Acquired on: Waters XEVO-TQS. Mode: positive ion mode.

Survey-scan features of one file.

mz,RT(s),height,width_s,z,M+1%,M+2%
515.786,94,5.5e7,22,-,-,-
487.685,94,4.6e7,6,-,-,-
459.775,94,4.4e7,5,-,-,-
485.764,94,4.1e7,8,-,-,-
515.850,94,3.8e7,5,-,-,-
141.994,94,2.7e7,7,-,-,-
388.336,96,3.8e7,6,-,-,-
388.080,96,3.8e7,6,-,-,-
239.754,96,3.7e7,7,-,-,-
240.522,96,3.7e7,6,-,-,-
388.464,96,3.5e7,5,-,-,-
326.433,96,3.4e7,11,-,-,-
359.594,96,3.4e7,7,-,-,-
387.952,96,3.4e7,5,-,-,-
388.144,96,3.3e7,6,-,-,-
388.272,96,3.3e7,6,-,-,-
326.305,96,3.1e7,6,-,-,-
388.400,96,3.1e7,6,-,-,-
388.528,96,3.0e7,5,-,-,-
326.177,96,2.8e7,5,-,-,-
240.010,97,5.8e7,17,-,-,-
240.330,97,5.8e7,15,-,-,-
334.692,97,5.8e7,15,-,-,-
240.138,97,5.8e7,13,-,-,-
240.202,97,5.7e7,15,-,-,-
240.266,97,5.5e7,15,-,-,-
240.074,97,5.4e7,32,-,-,-
240.394,97,5.2e7,13,-,-,-
239.882,97,5.0e7,13,-,-,-
240.458,97,4.9e7,13,-,-,-
239.946,97,4.9e7,13,-,-,-
362.666,97,4.8e7,10,-,-,-
239.818,97,4.2e7,9,-,-,-
334.756,97,3.4e7,6,-,-,-
305.628,98,5.4e7,32,-,-,-
752.554,104,3.3e7,25,-,-,-
832.306,105,2.9e7,14,-,-,-
692.323,106,4.8e7,148,-,-,-
736.553,106,3.9e7,42,-,-,-
737.321,106,3.6e7,29,-,-,-
736.488,106,3.3e7,19,-,-,-
832.498,106,3.2e7,32,-,-,-
832.690,106,3.0e7,9,-,-,-
712.486,107,3.9e7,34,-,-,-
831.666,107,3.3e7,53,-,-,-
694.436,109,4.6e7,148,-,-,-
759.211,109,3.9e7,134,-,-,-
833.714,109,2.6e7,9,-,-,-
737.961,110,6.0e7,15,-,-,-
737.833,110,5.5e7,17,-,-,-
737.897,110,5.4e7,16,-,-,-
737.705,110,5.1e7,18,-,-,-
738.089,110,5.0e7,14,-,-,-
738.217,110,4.7e7,11,-,-,-
737.641,110,4.6e7,21,-,-,-
738.153,110,4.5e7,15,-,-,-
738.281,110,4.1e7,9,-,-,-
737.449,110,4.0e7,27,-,-,-
759.595,110,3.8e7,137,-,-,-
759.403,110,3.6e7,129,-,-,-
760.171,110,3.3e7,71,-,-,-
694.564,110,3.2e7,14,-,-,-
832.562,110,3.0e7,25,-,-,-
832.434,110,2.8e7,13,-,-,-
833.074,110,2.8e7,13,-,-,-
832.370,110,2.8e7,13,-,-,-
535.693,110,2.7e7,9,-,-,-
694.692,110,2.7e7,9,-,-,-
737.577,111,5.0e7,13,-,-,-
738.025,111,5.0e7,23,-,-,-
737.769,111,4.8e7,18,-,-,-
737.513,111,4.5e7,17,-,-,-
712.422,111,4.0e7,136,-,-,-
694.500,111,3.7e7,66,-,-,-
737.385,111,3.7e7,17,-,-,-
327.330,111,3.6e7,139,-,-,-
832.178,111,3.3e7,32,-,-,-
612.377,111,2.6e7,9,-,-,-
737.257,112,3.9e7,39,-,-,-
759.531,112,3.9e7,143,-,-,-
832.242,112,3.2e7,16,-,-,-
833.906,112,2.6e7,10,-,-,-
737.193,113,4.8e7,74,-,-,-
736.617,113,4.2e7,105,-,-,-
408.949,113,3.5e7,41,-,-,-
752.426,114,4.5e7,47,-,-,-
759.915,114,4.1e7,156,-,-,-
759.979,114,4.0e7,175,-,-,-
760.107,114,3.7e7,141,-,-,-
409.269,115,3.4e7,32,-,-,-
760.235,115,3.0e7,24,-,-,-
409.397,115,2.9e7,21,-,-,-
409.077,117,3.5e7,47,-,-,-
408.885,117,3.4e7,33,-,-,-
536.141,117,3.0e7,33,-,-,-
535.949,118,3.1e7,40,-,-,-
408.821,118,3.1e7,22,-,-,-
750.378,119,5.5e7,39,-,-,-
515.786,119,3.7e7,29,-,-,-
486.981,120,4.4e7,81,-,-,-
487.557,120,4.1e7,30,-,-,-
752.490,120,3.8e7,29,-,-,-
831.858,120,3.7e7,135,-,-,-
536.013,120,3.3e7,40,-,-,-
535.821,120,3.3e7,43,-,-,-
487.173,121,4.6e7,140,-,-,-
487.429,121,4.3e7,146,-,-,-
487.493,121,4.1e7,71,-,-,-
457.727,121,3.8e7,10,-,-,-
409.013,121,3.4e7,43,-,-,-
487.621,121,3.4e7,15,-,-,-
409.141,121,3.4e7,43,-,-,-
487.685,121,3.0e7,8,-,-,-
752.362,122,5.4e7,53,-,-,-
409.205,122,3.4e7,31,-,-,-
832.882,122,3.3e7,30,-,-,-
832.434,122,3.0e7,11,-,-,-
459.647,123,4.8e7,152,-,-,-
831.922,123,3.7e7,136,-,-,-
459.711,123,3.6e7,13,-,-,-
831.730,123,3.4e7,83,-,-,-
535.757,123,3.0e7,25,-,-,-
752.618,123,3.0e7,24,-,-,-
832.754,125,3.1e7,33,-,-,-
694.564,125,2.9e7,13,-,-,-
716.134,126,4.1e7,121,-,-,-
832.050,126,3.7e7,135,-,-,-
832.242,126,3.1e7,8,-,-,-
832.626,127,3.2e7,30,-,-,-
833.074,127,2.9e7,10,-,-,-
734.120,128,3.4e7,33,-,-,-
536.077,128,3.2e7,30,-,-,-
686.435,128,3.0e7,34,-,-,-
831.602,129,3.2e7,31,-,-,-
716.262,129,3.2e7,18,-,-,-
832.818,129,3.1e7,33,-,-,-
832.946,129,3.0e7,33,-,-,-
759.339,130,3.8e7,35,-,-,-
832.114,130,3.5e7,38,-,-,-
240.266,136,3.1e7,5,-,-,-
409.205,136,3.1e7,10,-,-,-
240.330,137,3.4e7,13,-,-,-
305.628,139,3.4e7,21,-,-,-
734.120,145,3.1e7,5,-,-,-
737.193,145,3.1e7,14,-,-,-
535.885,146,3.1e7,37,-,-,-
535.693,146,2.9e7,8,-,-,-
716.262,150,3.1e7,8,-,-,-
715.750,151,5.3e7,129,-,-,-
715.558,154,4.9e7,133,-,-,-
716.006,155,4.6e7,129,-,-,-
459.711,155,2.8e7,10,-,-,-
487.557,158,3.3e7,35,-,-,-
535.821,158,2.9e7,9,-,-,-
409.141,161,3.2e7,6,-,-,-
737.193,162,3.2e7,11,-,-,-
716.262,163,3.1e7,7,-,-,-
240.010,167,3.2e7,26,-,-,-
409.077,171,3.2e7,16,-,-,-
536.077,171,3.1e7,13,-,-,-
535.949,172,3.1e7,40,-,-,-
240.266,175,3.4e7,42,-,-,-
737.193,179,3.2e7,11,-,-,-
686.371,179,3.1e7,7,-,-,-
715.622,183,5.0e7,131,-,-,-
536.013,183,2.9e7,21,-,-,-
832.498,186,3.1e7,7,-,-,-
760.171,187,3.3e7,14,-,-,-
240.010,188,3.2e7,31,-,-,-
305.628,190,3.3e7,15,-,-,-
716.198,192,4.0e7,113,-,-,-
240.330,192,3.4e7,41,-,-,-
694.500,192,3.0e7,9,-,-,-
536.077,193,3.2e7,7,-,-,-
833.138,193,3.1e7,15,-,-,-
831.730,196,3.4e7,45,-,-,-
736.680,198,3.6e7,16,-,-,-
737.193,198,3.2e7,9,-,-,-
715.942,202,4.9e7,130,-,-,-
715.686,202,4.8e7,130,-,-,-
409.077,202,3.4e7,11,-,-,-
714.342,207,4.0e7,113,-,-,-
715.878,208,4.8e7,129,-,-,-
716.070,208,4.5e7,127,-,-,-
305.628,209,3.1e7,13,-,-,-
716.262,214,3.2e7,17,-,-,-
239.882,214,3.0e7,13,-,-,-
408.885,215,3.0e7,7,-,-,-
734.056,219,4.2e7,131,-,-,-
733.864,220,4.5e7,146,-,-,-
733.992,220,4.2e7,131,-,-,-
734.120,220,3.6e7,29,-,-,-
240.394,222,3.3e7,6,-,-,-
240.458,222,2.9e7,6,-,-,-
409.141,223,3.5e7,17,-,-,-
408.949,224,3.3e7,18,-,-,-
409.333,224,3.3e7,11,-,-,-
408.821,224,3.1e7,10,-,-,-
409.269,227,3.2e7,19,-,-,-
832.370,227,3.0e7,13,-,-,-
459.711,227,3.0e7,7,-,-,-
515.786,228,3.3e7,11,-,-,-
759.275,232,3.8e7,136,-,-,-
305.628,232,3.5e7,18,-,-,-
750.954,234,1.3e8,75,-,-,-
750.762,234,1.3e8,15,-,-,-
750.890,234,1.3e8,90,-,-,-
751.082,234,1.2e8,90,-,-,-
751.018,234,1.2e8,75,-,-,-
750.826,234,1.2e8,89,-,-,-
750.698,234,1.2e8,21,-,-,-
751.146,234,1.1e8,19,-,-,-
750.634,234,1.1e8,75,-,-,-
750.570,234,1.0e8,91,-,-,-
751.274,234,9.9e7,15,-,-,-
751.338,234,8.8e7,18,-,-,-
750.506,234,8.7e7,96,-,-,-
751.402,234,7.5e7,74,-,-,-
751.530,234,7.2e7,16,-,-,-
751.466,234,7.1e7,105,-,-,-
751.594,234,6.7e7,16,-,-,-
751.850,234,6.6e7,18,-,-,-
750.442,234,6.6e7,16,-,-,-
751.658,234,6.5e7,93,-,-,-
751.914,234,6.3e7,89,-,-,-
751.722,234,6.2e7,128,-,-,-
751.978,234,6.1e7,114,-,-,-
752.106,234,6.1e7,11,-,-,-
832.690,234,5.9e7,187,-,-,-
752.042,234,5.7e7,131,-,-,-
752.170,234,5.4e7,10,-,-,-
752.234,234,5.2e7,11,-,-,-
536.141,234,5.2e7,46,-,-,-
536.205,234,4.7e7,35,-,-,-
750.378,234,4.1e7,5,-,-,-
240.330,234,3.8e7,40,-,-,-
751.210,235,1.1e8,19,-,-,-
751.786,235,6.3e7,90,-,-,-
832.818,235,6.0e7,139,-,-,-
536.013,235,5.4e7,65,-,-,-
832.562,235,5.1e7,122,-,-,-
833.330,235,4.8e7,30,-,-,-
535.757,235,4.7e7,49,-,-,-
833.906,235,4.7e7,33,-,-,-
833.394,235,4.4e7,27,-,-,-
834.034,235,4.3e7,27,-,-,-
833.586,235,4.3e7,34,-,-,-
752.298,235,4.2e7,7,-,-,-
833.778,235,4.2e7,30,-,-,-
834.098,235,4.2e7,16,-,-,-
535.565,235,4.1e7,15,-,-,-
240.266,235,3.8e7,73,-,-,-
141.930,235,3.7e7,5,-,-,-
536.333,235,3.6e7,10,-,-,-
833.074,236,5.9e7,158,-,-,-
535.949,236,5.0e7,71,-,-,-
832.498,236,4.8e7,57,-,-,-
833.970,236,4.5e7,30,-,-,-
535.629,236,4.4e7,25,-,-,-
612.313,236,4.3e7,39,-,-,-
487.493,236,4.0e7,162,-,-,-
612.377,236,3.8e7,19,-,-,-
832.754,238,5.9e7,129,-,-,-
832.626,238,5.6e7,159,-,-,-
536.077,238,5.4e7,51,-,-,-
535.821,238,5.1e7,48,-,-,-
612.249,238,4.8e7,178,-,-,-
833.522,238,4.4e7,32,-,-,-
536.269,238,4.2e7,21,-,-,-
832.434,238,3.9e7,26,-,-,-
486.981,238,3.9e7,58,-,-,-
832.882,239,6.5e7,107,-,-,-
832.946,239,6.4e7,119,-,-,-
833.138,239,5.7e7,103,-,-,-
833.202,239,5.3e7,75,-,-,-
833.458,239,5.1e7,34,-,-,-
736.809,239,5.0e7,7,-,-,-
736.937,239,4.9e7,8,-,-,-
737.129,239,4.9e7,5,-,-,-
535.693,239,4.9e7,34,-,-,-
737.065,239,4.8e7,6,-,-,-
736.873,239,4.7e7,8,-,-,-
737.193,239,4.6e7,6,-,-,-
737.001,239,4.6e7,7,-,-,-
833.650,239,4.6e7,27,-,-,-
736.617,239,4.5e7,5,-,-,-
833.714,239,4.4e7,25,-,-,-
736.745,239,4.4e7,7,-,-,-
833.842,239,4.3e7,38,-,-,-
834.162,239,3.8e7,13,-,-,-
833.010,240,6.1e7,122,-,-,-
833.266,240,5.0e7,34,-,-,-
240.138,240,3.9e7,117,-,-,-
240.202,240,3.7e7,87,-,-,-
487.557,241,3.4e7,65,-,-,-
535.885,242,5.1e7,59,-,-,-
686.307,242,3.9e7,186,-,-,-
831.858,242,3.7e7,129,-,-,-
240.074,246,3.2e7,7,-,-,-
715.558,247,1.2e8,54,-,-,-
715.814,247,1.2e8,49,-,-,-
716.326,247,6.9e7,48,-,-,-
716.262,248,7.7e7,48,-,-,-
716.390,248,5.7e7,45,-,-,-
716.518,248,4.4e7,11,-,-,-
716.710,248,3.8e7,5,-,-,-
759.595,248,3.5e7,37,-,-,-
716.582,249,3.7e7,8,-,-,-
716.454,250,4.3e7,40,-,-,-
834.034,252,3.2e7,10,-,-,-
759.467,256,3.5e7,24,-,-,-
759.531,260,3.8e7,22,-,-,-
240.330,260,3.3e7,10,-,-,-
759.339,263,3.5e7,24,-,-,-
733.800,264,4.0e7,24,-,-,-
833.266,264,3.3e7,19,-,-,-
692.323,265,4.4e7,177,-,-,-
752.234,266,3.9e7,15,-,-,-
759.403,266,3.2e7,14,-,-,-
752.106,267,4.4e7,66,-,-,-
327.330,268,3.6e7,26,-,-,-
833.906,268,3.3e7,16,-,-,-
240.330,270,3.4e7,8,-,-,-
733.992,271,3.5e7,8,-,-,-
831.922,272,3.6e7,71,-,-,-
832.498,273,3.8e7,30,-,-,-
831.986,274,3.9e7,211,-,-,-
737.641,274,3.6e7,15,-,-,-
733.928,274,3.5e7,29,-,-,-
738.089,276,3.4e7,18,-,-,-
487.557,276,3.3e7,10,-,-,-
759.275,278,3.6e7,15,-,-,-
716.518,279,3.5e7,8,-,-,-
737.577,280,3.8e7,22,-,-,-
737.705,280,3.7e7,19,-,-,-
737.257,280,3.7e7,39,-,-,-
737.513,280,3.6e7,17,-,-,-
759.339,280,3.6e7,141,-,-,-
760.171,280,3.3e7,9,-,-,-
737.961,281,4.1e7,25,-,-,-
737.769,281,3.9e7,23,-,-,-
737.897,281,3.8e7,22,-,-,-
737.833,281,3.8e7,16,-,-,-
738.025,281,3.7e7,16,-,-,-
833.778,281,3.5e7,14,-,-,-
759.403,281,3.5e7,111,-,-,-
736.553,282,3.8e7,46,-,-,-
737.385,282,3.8e7,10,-,-,-
832.050,282,3.6e7,46,-,-,-
752.234,283,4.0e7,19,-,-,-
752.170,283,4.0e7,64,-,-,-
737.449,283,3.4e7,7,-,-,-
240.010,286,3.5e7,10,-,-,-
831.666,294,3.1e7,8,-,-,-
535.949,296,3.3e7,9,-,-,-
833.202,297,3.3e7,13,-,-,-
734.120,300,3.4e7,23,-,-,-
832.050,305,3.4e7,14,-,-,-
760.171,306,3.5e7,16,-,-,-
686.371,306,3.1e7,8,-,-,-
833.138,312,3.2e7,8,-,-,-
239.946,314,3.4e7,23,-,-,-
831.986,315,3.5e7,7,-,-,-
832.562,315,3.1e7,18,-,-,-
686.371,315,2.9e7,8,-,-,-
832.114,319,3.4e7,26,-,-,-
734.120,323,3.6e7,26,-,-,-
240.010,326,3.4e7,45,-,-,-
409.141,326,3.3e7,33,-,-,-
536.077,326,3.0e7,8,-,-,-
459.711,327,2.9e7,7,-,-,-
240.394,330,3.5e7,96,-,-,-
737.257,331,3.3e7,16,-,-,-
409.205,332,3.2e7,7,-,-,-
831.666,332,3.1e7,31,-,-,-
712.486,340,2.9e7,9,-,-,-
832.178,343,2.9e7,10,-,-,-
686.307,344,3.6e7,105,-,-,-
832.562,344,3.2e7,22,-,-,-
832.114,348,3.4e7,29,-,-,-
409.205,348,3.4e7,14,-,-,-
686.371,350,3.1e7,15,-,-,-
536.077,350,3.0e7,13,-,-,-
535.949,351,3.2e7,17,-,-,-
535.885,352,3.4e7,8,-,-,-
305.628,352,3.3e7,45,-,-,-
409.077,353,3.1e7,21,-,-,-
686.435,354,2.9e7,10,-,-,-
760.171,360,3.3e7,59,-,-,-
737.257,361,3.3e7,10,-,-,-
750.442,362,3.3e7,15,-,-,-
409.013,364,3.2e7,21,-,-,-
515.786,364,3.0e7,18,-,-,-
408.949,364,3.0e7,13,-,-,-
751.850,366,4.0e7,22,-,-,-
409.141,367,3.0e7,10,-,-,-
832.626,368,3.0e7,15,-,-,-
831.666,368,3.0e7,15,-,-,-
833.074,368,2.9e7,16,-,-,-
535.821,369,3.3e7,24,-,-,-
